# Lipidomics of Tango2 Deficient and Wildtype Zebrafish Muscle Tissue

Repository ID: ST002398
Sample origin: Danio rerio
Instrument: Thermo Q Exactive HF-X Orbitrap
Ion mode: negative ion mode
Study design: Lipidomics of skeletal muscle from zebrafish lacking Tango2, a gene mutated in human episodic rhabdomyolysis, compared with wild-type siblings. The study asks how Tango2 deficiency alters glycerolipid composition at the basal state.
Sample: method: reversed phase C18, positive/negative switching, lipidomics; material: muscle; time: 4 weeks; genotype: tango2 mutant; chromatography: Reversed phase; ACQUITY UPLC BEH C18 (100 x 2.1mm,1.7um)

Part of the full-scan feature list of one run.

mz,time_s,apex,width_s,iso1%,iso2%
860.590,636,1.4e6,11,-,-
1620.147,636,1.1e6,5,-,-
734.574,636,9.8e5,5,-,-
842.555,637,1.9e6,8,70,-
826.603,637,1.8e6,5,-,-
977.476,637,1.8e6,8,83,-
846.553,637,9.5e5,9,-,-
286.993,637,8.4e5,20,-,-
1658.200,639,1.7e6,6,-,-
787.551,639,1.6e6,9,-,-
1626.158,639,1.4e6,5,-,-
1501.108,639,1.2e6,19,-,-
890.466,639,1.1e6,5,-,-
768.534,640,1.8e6,8,-,-
673.483,640,1.6e6,8,-,-
462.300,640,1.5e6,11,-,-
381.134,640,1.3e6,10,-,-
1665.961,640,1.2e6,30,-,-
1488.103,640,1.1e6,15,-,-
1588.153,641,2.1e6,9,117,-
991.516,641,1.4e6,6,-,-
1594.101,641,1.4e6,11,-,-
1599.180,641,1.3e6,10,-,-
744.187,641,1.3e6,8,-,-
1478.118,641,1.3e6,6,98,-
1547.131,641,1.3e6,11,-,-
804.973,642,2.1e6,8,-,-
1632.146,644,1.9e6,5,97,-
1548.152,645,1.8e6,5,121,-
1581.158,645,1.5e6,19,-,-
1497.115,645,1.3e6,6,-,-
1595.111,645,7.1e5,9,-,-
690.546,646,1.3e6,5,-,-
814.598,646,1.3e6,9,-,-
591.573,646,8.0e5,13,-,-
862.593,647,1.8e6,11,-,-
349.275,647,1.2e6,5,-,-
885.553,647,8.5e5,27,-,-
329.249,647,8.4e5,10,-,-
216.983,647,5.7e5,47,-,-
